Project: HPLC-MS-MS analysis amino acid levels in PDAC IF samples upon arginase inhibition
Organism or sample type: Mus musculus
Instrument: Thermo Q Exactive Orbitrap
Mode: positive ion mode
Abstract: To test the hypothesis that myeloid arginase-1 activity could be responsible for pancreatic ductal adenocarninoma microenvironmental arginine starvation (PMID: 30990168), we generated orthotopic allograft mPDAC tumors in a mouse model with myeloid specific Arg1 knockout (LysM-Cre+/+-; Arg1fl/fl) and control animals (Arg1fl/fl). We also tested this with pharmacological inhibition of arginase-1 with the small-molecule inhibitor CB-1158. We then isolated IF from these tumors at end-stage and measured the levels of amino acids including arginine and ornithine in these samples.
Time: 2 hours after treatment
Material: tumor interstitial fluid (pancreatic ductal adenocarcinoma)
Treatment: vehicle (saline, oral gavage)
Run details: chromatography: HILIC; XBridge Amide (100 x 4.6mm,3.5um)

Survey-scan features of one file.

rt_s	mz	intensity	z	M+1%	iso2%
610	458.944	1.6e5	-	-	-
610	268.188	1.4e5	-	-	-
610	224.951	1.2e5	-	-	-
610	324.907	1.0e5	-	-	-
610	250.177	9.8e4	-	-	-
610	270.912	9.4e4	-	-	-
610	402.097	9.3e4	-	-	-
610	152.022	8.3e4	-	-	-
610	378.920	7.0e4	-	-	-
610	349.996	5.8e4	-	-	-
610	432.237	4.7e4	-	-	-
611	210.956	7.4e5	-	-	-
611	344.984	5.7e5	1	12	-
611	202.943	3.1e5	-	-	-
611	289.975	3.0e5	-	-	-
611	266.923	2.9e5	-	-	-
611	147.998	2.9e5	-	-	-
611	316.920	2.1e5	-	-	-
611	226.930	2.1e5	-	-	-
611	284.888	2.1e5	-	-	-
611	184.094	2.0e5	-	-	-
611	104.008	2.0e5	-	-	-
611	398.923	1.6e5	-	-	-
611	393.285	1.2e5	-	-	-
611	302.973	1.1e5	-	-	-
611	204.940	1.1e5	-	-	-
611	265.111	1.1e5	-	-	-
611	220.941	1.1e5	-	-	-
611	296.917	1.1e5	-	-	-
611	392.915	1.0e5	-	-	-
611	283.018	1.0e5	-	-	-
611	329.006	9.5e4	-	-	-
611	329.967	9.3e4	-	-	-
611	427.094	8.6e4	-	-	-
611	178.925	7.3e4	-	-	-
611	415.210	6.7e4	-	-	-
611	406.909	6.1e4	-	-	-
611	308.907	6.0e4	-	-	-
611	414.897	4.8e4	-	-	-
611	449.076	3.7e4	-	-	-
613	126.102	6.9e5	-	-	-
613	205.035	3.6e5	-	-	-
613	180.904	3.3e5	-	-	-
613	183.974	2.6e5	-	-	-
613	146.925	2.3e5	-	-	-
613	249.045	2.2e5	-	-	-
613	234.917	2.0e5	-	-	-
613	186.912	1.9e5	-	-	-
613	304.007	1.5e5	-	-	-
613	262.907	1.4e5	-	-	-
613	226.904	1.3e5	-	-	-
613	360.957	1.3e5	-	-	-
613	241.031	1.2e5	-	-	-
613	247.004	1.2e5	-	-	-
613	218.917	1.2e5	-	-	-
613	153.063	1.1e5	-	-	-
613	227.016	1.1e5	-	-	-
613	258.935	1.1e5	-	-	-
613	247.964	1.0e5	-	-	-
613	305.948	1.0e5	-	-	-
613	310.912	9.4e4	-	-	-
613	332.894	9.1e4	-	-	-
613	178.992	8.9e4	-	-	-
613	206.027	8.3e4	-	-	-
613	442.960	8.1e4	-	-	-
613	243.948	7.9e4	-	-	-
613	323.002	7.2e4	-	-	-
613	351.975	6.4e4	-	-	-
613	278.063	6.2e4	-	-	-
613	292.876	6.2e4	-	-	-
613	271.027	6.1e4	-	-	-
613	348.925	5.1e4	-	-	-
613	222.888	4.7e4	-	-	-
613	244.870	4.6e4	-	-	-
613	261.037	4.3e4	-	-	-
613	138.116	4.0e4	-	-	-
614	95.060	8.1e5	-	-	-
614	168.946	2.8e5	-	-	-
614	122.945	2.3e5	-	-	-
614	113.084	1.7e5	-	-	-
614	184.920	1.3e5	-	-	-
614	202.886	8.1e4	-	-	-
614	250.891	7.8e4	-	-	-
614	120.940	6.9e4	-	-	-
614	313.936	4.5e4	-	-	-
614	240.015	3.8e4	-	-	-
615	80.954	6.4e4	-	-	-
617	132.077	2.7e5	-	-	-
617	126.022	2.3e5	-	-	-
617	200.068	2.2e5	-	-	-
617	258.110	1.6e5	-	-	-
617	181.120	1.3e5	-	-	-
617	203.101	1.2e5	-	-	-
617	130.050	1.2e5	-	-	-
617	112.084	9.5e4	-	-	-
617	192.024	8.6e4	-	-	-
617	225.083	8.3e4	-	-	-
617	147.077	7.0e4	-	-	-
617	120.962	3.2e4	-	-	-
618	148.060	2.1e5	-	-	-
618	147.162	6.6e4	-	-	-
618	162.899	6.5e4	-	-	-
618	198.089	5.1e4	-	-	-
618	176.092	3.2e4	-	-	-
618	260.844	2.9e4	-	-	-
618	120.971	2.9e4	-	-	-
620	257.233	3.8e5	-	-	-
620	242.878	6.1e4	-	-	-
620	223.273	5.6e4	-	-	-
620	286.942	3.8e4	-	-	-
620	223.074	3.7e4	-	-	-
621	180.978	2.5e5	-	-	-
621	145.097	1.1e5	-	-	-
621	298.137	4.4e4	-	-	-
621	305.157	4.4e4	-	-	-
623	261.131	9.3e4	-	-	-
623	205.118	6.5e4	-	-	-
623	265.930	5.8e4	-	-	-
623	327.009	4.4e4	-	-	-
623	240.999	4.0e4	-	-	-
623	342.854	3.9e4	-	-	-
623	238.937	3.6e4	-	-	-
623	236.998	2.9e4	-	-	-
624	96.922	5.1e5	-	-	-
624	201.964	4.2e5	-	-	-
624	223.946	2.1e5	-	-	-
624	151.084	8.0e4	-	-	-
624	359.880	5.6e4	-	-	-
624	167.058	3.7e4	-	-	-
626	165.088	4.3e5	-	-	-
626	160.901	4.0e5	-	-	-
626	156.077	3.8e5	-	-	-
626	278.955	1.9e5	-	-	-
626	337.898	1.5e5	-	-	-
626	187.155	1.3e5	-	-	-
626	354.925	9.1e4	-	-	-
626	305.027	6.7e4	-	-	-
626	364.836	5.1e4	-	-	-
626	348.069	4.0e4	-	-	-
626	200.894	3.3e4	-	-	-
627	283.967	7.9e4	-	-	-
627	257.197	7.3e4	-	-	-
627	203.962	3.5e4	-	-	-
632	281.021	5.6e4	-	-	-
632	239.920	4.2e4	-	-	-
632	261.976	3.0e4	-	-	-
633	283.045	8.6e4	-	-	-
633	142.020	4.4e4	-	-	-
633	259.922	3.9e4	-	-	-
633	299.941	2.9e4	-	-	-
635	217.104	1.1e5	-	-	-
636	321.922	3.4e4	-	-	-
638	304.161	3.3e4	-	-	-
639	179.982	2.7e5	-	-	-
639	276.155	1.3e5	-	-	-
639	83.063	3.7e4	-	-	-
642	268.998	8.2e5	-	-	-
642	123.055	7.3e5	-	-	-
642	228.037	3.2e5	-	-	-
642	160.133	2.1e5	-	-	-
642	288.058	1.5e5	-	-	-
642	98.919	1.5e5	-	-	-
642	310.040	9.1e4	-	-	-
642	184.061	4.9e4	-	-	-
642	262.140	3.7e4	-	-	-
642	369.055	3.6e4	-	-	-
642	142.022	3.5e4	-	-	-
642	183.113	3.4e4	-	-	-
644	184.064	1.4e5	-	-	-
644	347.074	8.8e4	-	-	-
644	196.878	8.1e4	-	-	-
646	158.922	2.7e5	-	-	-
646	243.099	5.6e4	-	-	-
646	129.104	3.9e4	-	-	-
647	120.056	3.1e4	-	-	-
647	123.084	3.1e4	-	-	-
649	207.058	1.8e5	1	15	-
649	217.938	5.8e4	-	-	-
649	179.994	5.3e4	-	-	-
649	142.086	3.8e4	-	-	-
649	268.029	2.9e4	-	-	-
650	258.237	6.1e4	-	-	-
650	169.133	4.7e4	-	-	-
650	139.123	3.0e4	-	-	-
650	159.091	2.9e4	-	-	-
652	259.961	4.6e4	-	-	-
652	197.960	3.4e4	-	-	-
653	268.998	5.2e5	-	-	-
653	162.112	3.0e5	-	-	-
653	284.972	2.9e5	-	-	-
653	244.011	2.4e5	-	-	-
653	226.987	1.1e5	-	-	-
653	304.032	1.1e5	-	-	-
653	325.092	9.7e4	-	-	-
653	326.013	8.6e4	-	-	-
653	141.138	5.7e4	-	-	-
653	301.969	3.5e4	-	-	-
653	153.102	3.2e4	-	-	-
655	264.014	8.8e4	-	-	-
655	183.024	2.9e4	-	-	-
